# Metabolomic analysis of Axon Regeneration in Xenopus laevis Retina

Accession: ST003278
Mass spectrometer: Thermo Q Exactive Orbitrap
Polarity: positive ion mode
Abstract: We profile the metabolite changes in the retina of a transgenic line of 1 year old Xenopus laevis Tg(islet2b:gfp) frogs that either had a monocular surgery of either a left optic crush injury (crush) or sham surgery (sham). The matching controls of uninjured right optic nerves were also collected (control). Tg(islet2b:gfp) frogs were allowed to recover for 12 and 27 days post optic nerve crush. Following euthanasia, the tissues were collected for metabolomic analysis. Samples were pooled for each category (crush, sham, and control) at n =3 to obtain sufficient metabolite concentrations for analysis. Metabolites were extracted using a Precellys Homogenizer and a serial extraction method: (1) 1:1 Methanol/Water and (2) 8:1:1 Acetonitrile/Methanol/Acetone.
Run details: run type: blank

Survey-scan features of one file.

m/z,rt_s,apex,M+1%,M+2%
349.1827,731,9.2e4,-,-
213.1094,731,2.6e4,-,-
141.1385,731,2.3e4,-,-
187.0939,731,2.1e4,-,-
263.0885,735,7.6e5,-,-
167.1541,735,2.2e5,10,-
279.0836,735,1.9e5,-,-
127.1230,735,1.1e5,7,-
125.1074,735,9.9e4,-,-
167.0126,735,6.0e4,-,-
155.1177,735,3.3e4,-,-
226.9511,735,2.8e4,-,-
104.1073,736,1.3e5,-,-
83.0609,736,1.2e5,-,-
208.0391,736,1.1e5,-,-
102.1281,736,1.0e5,-,-
79.9903,736,6.2e4,-,-
95.0608,736,4.7e4,-,-
106.0460,736,3.6e4,-,-
88.1126,736,3.1e4,-,-
81.0453,736,2.2e4,-,-
105.0425,739,5.2e4,-,-
104.1073,743,2.3e5,5,-
113.1075,743,2.0e5,7,-
83.0609,743,1.7e5,-,-
102.1280,743,1.6e5,7,-
208.0391,743,1.1e5,7,-
127.1230,743,1.0e5,-,-
79.9903,743,8.4e4,-,-
261.1305,743,7.8e4,-,-
95.0608,743,5.6e4,-,-
111.0919,743,5.5e4,-,-
167.0126,743,5.4e4,-,-
106.0459,743,4.8e4,-,-
88.1126,743,4.5e4,-,-
225.0292,743,4.3e4,-,-
255.1563,743,3.9e4,-,-
227.0336,743,3.5e4,-,-
97.0764,743,3.2e4,-,-
102.0917,743,3.2e4,-,-
81.0453,743,3.0e4,-,-
86.0969,743,2.9e4,-,-
227.1250,743,2.7e4,-,-
229.1407,743,2.7e4,-,-
296.9703,743,2.6e4,-,-
226.9511,743,2.4e4,-,-
192.0615,743,2.4e4,-,-
104.1073,749,1.9e5,-,-
83.0609,749,9.6e4,-,-
79.9903,749,5.9e4,-,-
86.0969,749,2.7e4,-,-
97.0764,749,2.2e4,-,-
144.9820,753,9.2e5,-,-
273.1667,753,7.8e5,-,-
215.1252,753,3.0e5,9,-
127.1230,753,1.3e5,7,-
337.1458,753,1.1e5,21,-
125.1074,753,9.7e4,-,-
301.0748,753,6.9e4,-,-
173.0783,753,5.0e4,-,-
255.1563,753,5.0e4,-,-
229.1408,753,4.2e4,-,-
250.2009,753,3.8e4,-,-
277.0773,753,3.6e4,-,-
278.0667,753,3.6e4,-,-
341.2657,753,3.4e4,-,-
327.2501,753,3.4e4,-,-
226.9512,753,2.9e4,-,-
336.3102,753,2.9e4,17,-
227.1251,753,2.9e4,-,-
213.1095,753,2.8e4,-,-
187.0939,753,2.7e4,-,-
224.1853,753,2.5e4,-,-
210.1697,753,2.4e4,-,-
171.1490,753,2.3e4,-,-
252.1883,753,2.3e4,-,-
317.0487,753,2.2e4,19,-
195.1225,753,2.2e4,-,-
350.3259,753,2.1e4,-,-
74.0970,755,2.4e5,-,-
144.9819,757,3.5e5,-,-
83.0609,758,7.1e4,-,-
79.9903,758,5.1e4,-,-
95.0608,758,2.5e4,-,-
146.9802,762,5.2e5,-,-
83.0609,763,6.8e4,-,-
79.9903,763,3.7e4,-,-
74.0970,764,9.6e5,4,-
102.1281,764,1.2e5,-,-
88.1126,764,3.8e4,-,-
208.0391,766,7.3e4,-,-
168.1575,766,2.3e4,-,-
144.9820,769,5.3e5,-,-
273.1667,770,9.8e5,-,-
105.0426,770,9.5e5,4,-
104.1073,770,3.8e5,6,-
279.0836,770,3.0e5,-,-
83.0609,770,1.6e5,-,-
79.9903,770,1.0e5,-,-
88.1126,770,9.4e4,-,-
